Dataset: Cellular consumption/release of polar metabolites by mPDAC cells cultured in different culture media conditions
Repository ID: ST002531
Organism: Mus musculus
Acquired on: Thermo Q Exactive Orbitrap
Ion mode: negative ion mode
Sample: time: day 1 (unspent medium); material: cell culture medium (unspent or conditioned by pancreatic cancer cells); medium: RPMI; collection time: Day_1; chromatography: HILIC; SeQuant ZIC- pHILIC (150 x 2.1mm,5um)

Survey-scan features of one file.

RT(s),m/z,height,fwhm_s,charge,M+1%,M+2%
468,162.961,3.9e4,35,-,-,-
468,91.031,3.3e4,23,-,-,-
468,137.987,2.9e4,26,-,-,-
468,334.157,2.5e4,10,-,-,-
470,234.923,5.9e4,31,-,-,-
470,156.044,4.1e4,12,-,-,-
470,294.906,2.3e4,31,-,-,-
470,157.125,2.2e4,27,-,-,-
471,310.904,2.1e5,32,1,25,15
471,208.936,2.0e5,37,-,-,-
471,210.933,1.0e5,35,-,-,-
471,166.959,5.4e4,29,-,-,-
471,347.025,4.2e4,11,-,-,-
471,290.896,4.2e4,31,-,-,-
471,286.914,4.1e4,30,-,-,-
471,209.936,2.6e4,36,-,-,-
471,463.915,2.2e4,6,-,-,-
471,360.891,2.0e4,29,-,-,-
471,288.911,1.8e4,18,-,-,-
471,115.980,1.8e4,7,-,-,-
472,254.884,1.5e5,41,-,-,-
472,233.926,8.7e4,30,-,-,-
472,298.916,7.4e4,31,-,-,-
472,292.894,6.2e4,31,-,-,-
472,184.969,4.1e4,32,-,-,-
472,233.976,3.4e4,13,-,-,-
472,320.898,3.3e4,31,-,-,-
472,200.097,3.2e4,15,-,-,-
472,155.948,2.9e4,20,-,-,-
472,489.070,2.2e4,14,-,-,-
472,275.937,1.8e4,41,-,-,-
473,277.966,6.6e4,38,-,-,-
473,340.995,2.2e4,28,-,-,-
473,420.858,2.1e4,11,-,-,-
473,104.004,2.0e4,13,-,-,-
473,293.893,1.9e4,17,-,-,-
474,198.956,1.3e5,272,-,-,-
474,228.933,5.1e4,35,-,-,-
474,120.049,4.0e4,8,-,-,-
474,289.108,2.7e4,18,-,-,-
474,220.938,2.6e4,30,-,-,-
474,94.993,2.3e4,12,-,-,-
474,424.079,2.3e4,7,-,-,-
474,156.945,2.2e4,35,-,-,-
474,406.905,2.2e4,34,-,-,-
474,257.927,1.8e4,30,-,-,-
475,355.069,6.6e4,10,-,-,-
475,194.941,3.6e4,32,-,-,-
475,293.040,3.5e4,10,-,-,-
475,358.883,3.3e4,30,-,-,-
475,210.046,2.5e4,9,-,-,-
475,166.995,2.5e4,27,-,-,-
475,116.036,2.5e4,14,-,-,-
475,114.052,2.4e4,8,-,-,-
475,197.905,1.8e4,11,-,-,-
475,114.020,1.8e4,11,-,-,-
477,288.023,1.7e5,10,-,-,-
477,211.099,2.0e4,35,-,-,-
477,221.156,1.9e4,11,-,-,-
478,187.099,1.4e5,12,1,14,-
478,185.966,2.7e4,32,-,-,-
478,147.041,1.9e4,6,-,-,-
479,133.993,3.6e4,17,-,-,-
479,94.986,3.2e4,13,-,-,-
479,143.036,3.0e4,39,-,-,-
479,493.987,2.1e4,6,-,-,-
480,416.009,1.2e5,7,-,-,-
480,301.127,1.1e5,16,-,-,-
480,187.063,3.0e4,18,-,-,-
480,90.972,3.0e4,29,-,-,-
480,81.046,2.4e4,5,-,-,-
480,175.062,2.1e4,20,-,-,-
480,201.078,2.1e4,42,-,-,-
480,87.046,2.0e4,38,-,-,-
481,337.036,1.8e5,8,-,-,-
481,339.031,9.2e4,8,-,-,-
481,120.067,8.8e4,12,-,-,-
481,276.014,5.9e4,8,-,-,-
481,340.028,5.1e4,7,-,-,-
481,164.037,3.3e4,6,-,-,-
481,116.960,2.1e4,17,-,-,-
481,145.052,2.1e4,46,-,-,-
483,276.160,1.5e5,13,-,-,-
483,433.198,4.9e4,11,-,-,-
483,304.018,3.8e4,6,-,-,-
483,258.003,3.4e4,6,-,-,-
483,100.005,2.8e4,14,-,-,-
483,139.977,2.5e4,17,-,-,-
484,218.054,1.8e5,26,-,-,-
484,156.092,1.1e5,19,-,-,-
484,118.070,8.8e4,13,-,-,-
484,218.072,5.9e4,7,-,-,-
484,495.118,4.5e4,9,-,-,-
484,115.004,4.5e4,6,-,-,-
484,360.014,3.1e4,7,-,-,-
484,199.002,2.8e4,32,-,-,-
485,164.075,2.0e5,12,-,-,-
485,285.123,1.5e5,19,-,-,-
485,136.052,1.5e5,5,-,-,-
485,123.049,5.6e4,9,-,-,-
485,166.027,5.5e4,5,-,-,-
485,284.026,5.2e4,6,-,-,-
485,323.050,4.5e4,7,-,-,-
485,245.160,4.0e4,5,-,-,-
485,149.316,3.5e4,6,-,-,-
486,85.013,8.6e4,99,-,-,-
486,138.971,7.1e4,7,-,-,-
486,165.021,5.6e4,24,-,-,-
486,469.736,5.2e4,9,-,-,-
486,113.000,3.9e4,9,-,-,-
486,71.795,3.7e4,12,-,-,-
487,156.090,1.6e5,4,-,-,-
487,188.094,1.4e5,34,-,-,-
487,638.156,1.2e5,14,-,-,-
487,96.985,8.8e4,70,-,-,-
487,335.052,8.2e4,6,-,-,-
487,85.208,8.1e4,9,-,-,-
487,98.823,8.0e4,8,-,-,-
487,321.116,7.5e4,11,-,-,-
487,257.005,7.5e4,18,-,-,-
487,159.479,7.4e4,16,-,-,-
487,184.704,6.0e4,18,-,-,-
487,224.289,5.5e4,7,-,-,-
487,262.058,4.7e4,20,-,-,-
487,86.409,4.4e4,16,-,-,-
487,73.602,3.8e4,6,-,-,-
488,118.042,1.6e5,8,-,-,-
488,477.241,1.5e5,15,-,-,-
488,118.993,1.2e5,90,-,-,-
488,91.950,9.5e4,14,-,-,-
488,553.861,9.2e4,9,-,-,-
488,423.937,9.0e4,15,-,-,-
488,77.015,8.8e4,11,-,-,-
488,668.575,8.6e4,15,-,-,-
488,259.050,8.3e4,16,-,-,-
488,85.197,7.7e4,13,-,-,-
488,335.045,7.4e4,8,-,-,-
488,340.956,7.1e4,16,-,-,-
488,301.905,6.7e4,15,-,-,-
488,350.358,6.6e4,13,-,-,-
488,753.671,6.4e4,8,-,-,-
488,168.752,6.3e4,18,-,-,-
488,74.215,6.0e4,15,-,-,-
488,261.011,5.9e4,20,-,-,-
488,119.312,5.9e4,12,-,-,-
488,128.691,5.7e4,18,-,-,-
488,395.751,5.4e4,12,-,-,-
488,215.094,5.4e4,37,-,-,-
488,271.321,5.3e4,13,-,-,-
488,211.734,5.2e4,15,-,-,-
488,227.528,5.0e4,13,-,-,-
488,107.594,5.0e4,7,-,-,-
488,85.223,4.9e4,14,-,-,-
488,216.295,4.9e4,8,-,-,-
488,75.477,4.8e4,14,-,-,-
488,80.141,4.7e4,13,-,-,-
488,137.975,4.7e4,18,-,-,-
488,113.226,4.6e4,13,-,-,-
488,93.007,4.4e4,11,-,-,-
488,130.846,4.4e4,18,-,-,-
488,72.391,4.4e4,16,-,-,-
488,484.934,4.3e4,13,-,-,-
488,75.009,4.3e4,20,-,-,-
488,88.785,4.2e4,14,-,-,-
488,78.090,4.2e4,19,-,-,-
488,121.235,4.2e4,14,-,-,-
488,86.021,4.1e4,15,-,-,-
488,89.206,4.0e4,8,-,-,-
488,73.909,3.5e4,11,-,-,-
488,109.239,3.2e4,14,-,-,-
488,85.189,3.1e4,22,-,-,-
488,81.197,3.0e4,15,-,-,-
490,154.063,1.7e5,9,-,-,-
490,132.031,1.5e5,12,-,-,-
490,343.134,1.4e5,12,-,-,-
490,338.158,1.4e5,15,-,-,-
490,191.053,1.1e5,16,-,-,-
490,282.036,9.7e4,26,-,-,-
490,290.140,8.7e4,12,-,-,-
490,222.052,8.3e4,20,-,-,-
490,294.402,8.2e4,15,-,-,-
490,250.851,8.0e4,14,-,-,-
490,140.073,7.7e4,33,-,-,-
490,287.176,7.3e4,19,-,-,-
490,162.539,6.6e4,13,-,-,-
490,336.152,6.4e4,14,-,-,-
490,261.086,6.4e4,19,-,-,-
490,98.799,6.3e4,11,-,-,-
490,384.524,6.1e4,15,-,-,-
490,216.296,5.8e4,12,-,-,-
490,144.137,5.8e4,12,-,-,-
490,133.802,5.8e4,13,-,-,-
490,82.637,5.7e4,14,-,-,-
490,586.754,5.7e4,11,-,-,-
490,344.130,5.7e4,16,-,-,-
490,237.872,5.6e4,15,-,-,-
490,829.240,5.5e4,12,-,-,-
490,91.948,5.3e4,15,-,-,-
490,74.204,5.2e4,15,-,-,-
490,74.225,5.1e4,15,-,-,-
490,221.007,5.1e4,19,-,-,-
490,176.458,5.1e4,11,-,-,-
490,133.015,4.8e4,8,-,-,-
490,165.601,4.8e4,19,-,-,-
490,234.057,4.6e4,25,-,-,-
490,113.812,4.6e4,16,-,-,-
490,123.869,4.5e4,12,-,-,-
490,90.447,4.5e4,14,-,-,-
490,506.354,4.2e4,11,-,-,-
490,91.041,4.2e4,42,-,-,-
490,140.834,4.0e4,16,-,-,-
490,81.553,4.0e4,16,-,-,-
490,102.876,3.9e4,13,-,-,-
490,74.531,3.8e4,19,-,-,-
490,87.592,3.7e4,15,-,-,-
490,74.207,3.5e4,19,-,-,-
490,75.796,3.4e4,19,-,-,-
490,71.501,3.3e4,9,-,-,-
490,87.009,3.3e4,13,-,-,-
491,417.141,1.8e5,16,-,-,-
491,359.137,1.8e5,13,-,-,-
491,123.049,1.4e5,11,-,-,-
491,312.163,1.2e5,12,-,-,-
491,154.072,1.1e5,14,-,-,-
491,865.184,1.0e5,9,-,-,-
491,383.126,9.3e4,13,-,-,-
491,662.406,9.2e4,14,-,-,-
491,85.195,7.8e4,13,-,-,-
491,167.019,7.6e4,9,-,-,-
491,264.922,7.6e4,15,-,-,-
491,523.381,7.4e4,19,-,-,-
491,189.098,7.3e4,9,-,-,-
491,74.023,7.2e4,13,-,-,-
491,205.874,6.9e4,13,-,-,-
491,262.051,6.7e4,21,-,-,-
491,484.228,6.6e4,12,-,-,-
491,319.144,6.5e4,15,-,-,-
491,129.057,6.3e4,12,-,-,-
491,232.613,6.3e4,19,-,-,-
491,80.040,6.3e4,14,-,-,-
491,188.418,6.0e4,15,-,-,-
491,152.924,5.9e4,15,-,-,-
491,173.090,5.8e4,13,-,-,-
491,125.903,5.7e4,16,-,-,-
491,105.986,5.7e4,13,-,-,-
491,158.589,5.7e4,15,-,-,-
491,136.086,5.7e4,13,-,-,-
491,115.971,5.3e4,11,-,-,-
491,312.354,4.9e4,15,-,-,-
491,109.794,4.9e4,15,-,-,-
491,119.947,4.8e4,12,-,-,-
491,98.817,4.7e4,15,-,-,-
491,146.693,4.7e4,16,-,-,-
491,115.004,4.6e4,34,-,-,-
491,74.213,4.6e4,8,-,-,-
491,74.239,4.5e4,11,-,-,-
491,85.201,4.5e4,13,-,-,-
491,108.137,4.3e4,16,-,-,-
491,122.026,4.2e4,22,-,-,-
491,98.025,4.2e4,32,-,-,-
491,115.975,4.1e4,22,-,-,-
491,115.934,4.1e4,11,-,-,-
491,105.003,4.0e4,41,-,-,-
491,98.786,3.8e4,13,-,-,-
491,117.435,3.6e4,18,-,-,-
491,85.220,3.6e4,19,-,-,-
491,121.884,3.6e4,18,-,-,-
491,115.937,3.5e4,19,-,-,-
491,78.766,3.0e4,9,-,-,-
492,283.266,1.5e5,63,-,-,-
492,240.062,1.4e5,16,-,-,-
492,198.036,1.4e5,24,-,-,-
492,159.539,1.3e5,14,-,-,-
492,381.119,1.1e5,15,-,-,-
492,102.057,9.1e4,18,-,-,-
492,464.176,7.4e4,6,-,-,-
492,138.029,7.2e4,12,-,-,-
492,350.363,6.9e4,16,-,-,-
492,92.470,6.8e4,14,-,-,-
492,464.194,6.7e4,8,-,-,-
492,340.969,6.7e4,12,-,-,-
492,423.942,6.6e4,14,-,-,-
492,149.317,6.5e4,13,-,-,-
492,115.977,6.1e4,8,-,-,-
492,197.527,5.8e4,18,-,-,-
492,360.115,5.3e4,16,-,-,-
492,79.106,5.2e4,14,-,-,-
492,97.989,5.1e4,16,-,-,-
492,90.031,5.0e4,15,-,-,-
492,436.950,4.9e4,18,-,-,-
492,98.827,4.9e4,13,-,-,-
492,97.521,4.8e4,18,-,-,-
492,131.036,4.7e4,18,-,-,-
492,74.843,4.7e4,14,-,-,-
492,74.195,4.4e4,18,-,-,-
492,74.220,3.6e4,13,-,-,-
493,424.130,1.3e5,18,-,-,-
493,321.121,1.3e5,14,-,-,-
493,163.114,8.9e4,18,-,-,-
493,183.969,7.6e4,52,-,-,-
493,662.390,7.4e4,8,-,-,-
493,335.149,6.4e4,12,-,-,-
493,398.133,6.3e4,20,-,-,-
493,115.955,5.2e4,12,-,-,-
493,256.742,4.7e4,19,-,-,-
493,94.773,4.4e4,18,-,-,-
493,88.799,4.3e4,16,-,-,-
493,85.215,4.2e4,12,-,-,-
493,70.628,3.9e4,8,-,-,-
494,242.043,1.0e5,18,-,-,-
494,202.050,1.0e5,18,-,-,-
494,323.050,7.3e4,7,-,-,-
494,105.937,7.1e4,12,-,-,-
494,98.815,5.2e4,19,-,-,-
494,115.603,4.9e4,16,-,-,-
494,99.418,4.5e4,20,-,-,-
494,188.480,4.3e4,6,-,-,-
494,205.876,4.2e4,8,-,-,-
494,72.690,4.0e4,15,-,-,-
496,159.536,1.4e5,8,-,-,-
496,189.078,8.5e4,14,-,-,-
496,159.596,7.1e4,18,-,-,-
496,89.043,6.6e4,14,-,-,-
496,225.073,6.4e4,9,-,-,-
496,502.107,5.7e4,14,-,-,-
496,108.030,5.0e4,9,-,-,-
496,340.996,4.9e4,18,-,-,-
497,156.107,1.4e5,16,-,-,-
497,261.053,1.1e5,21,-,-,-
497,273.103,1.1e5,12,-,-,-
497,638.134,9.4e4,7,-,-,-
497,184.063,8.8e4,44,-,-,-
497,507.194,5.0e4,6,-,-,-
497,345.181,4.6e4,9,-,-,-
497,308.015,3.3e4,8,-,-,-
497,258.003,3.3e4,16,-,-,-
498,503.104,1.2e5,24,-,-,-
498,105.020,1.0e5,13,-,-,-
498,138.971,6.4e4,40,-,-,-
498,276.111,4.9e4,8,-,-,-
498,360.014,4.2e4,12,-,-,-
498,128.998,3.3e4,8,-,-,-
498,359.980,3.2e4,7,-,-,-
498,506.350,2.7e4,6,-,-,-
498,81.046,2.6e4,42,-,-,-
499,156.095,1.1e5,6,-,-,-
499,117.930,8.1e4,18,-,-,-
499,115.922,3.5e4,10,-,-,-
499,482.273,3.5e4,6,-,-,-
499,114.935,3.1e4,18,-,-,-
500,136.053,7.3e4,5,-,-,-
500,495.118,6.5e4,8,-,-,-
500,242.105,6.5e4,18,-,-,-
500,140.987,2.9e4,8,-,-,-
500,139.977,2.0e4,35,-,-,-
500,141.925,1.9e4,13,-,-,-
501,354.035,1.9e5,13,1,15,-
501,164.037,3.2e4,11,-,-,-
501,304.018,2.8e4,12,-,-,-
503,276.014,1.2e5,14,-,-,-
503,294.024,5.7e4,13,-,-,-
503,493.987,4.4e4,14,-,-,-
503,94.973,4.3e4,10,-,-,-
503,107.935,2.3e4,12,-,-,-
503,103.016,1.9e4,34,-,-,-
504,416.010,2.0e5,14,1,29,15
504,415.013,5.2e4,16,-,-,-
504,511.998,4.7e4,13,-,-,-
504,115.004,3.8e4,11,-,-,-
504,432.012,2.8e4,12,-,-,-
504,184.038,2.1e4,36,-,-,-
504,401.046,2.1e4,7,-,-,-
505,195.907,2.1e5,33,1,9,-
505,172.951,4.4e4,6,-,-,-
505,137.942,4.0e4,27,-,-,-
505,265.150,2.7e4,13,-,-,-
505,302.675,2.6e4,12,-,-,-
505,339.203,2.2e4,28,-,-,-
506,135.946,8.3e4,31,-,-,-
506,192.913,6.9e4,33,-,-,-
506,273.885,6.2e4,30,-,-,-
506,294.906,3.5e4,30,-,-,-
506,424.021,2.5e4,5,-,-,-
506,397.999,1.9e4,10,-,-,-
507,302.003,4.2e4,27,-,-,-
507,115.004,3.8e4,5,-,-,-
507,215.965,2.5e4,12,-,-,-
509,411.093,1.0e5,29,1,19,-
509,174.963,7.9e4,29,-,-,-
509,215.058,3.1e4,21,-,-,-
509,210.902,2.3e4,22,-,-,-
509,102.857,2.0e4,8,-,-,-
510,94.978,8.4e4,12,-,-,-
510,211.051,7.7e4,12,-,-,-
510,311.904,7.0e4,29,-,-,-
510,122.968,6.7e4,37,-,-,-
510,186.108,2.6e4,7,-,-,-
510,349.727,2.4e4,18,-,-,-
510,94.968,2.1e4,23,-,-,-
510,127.949,1.9e4,28,-,-,-
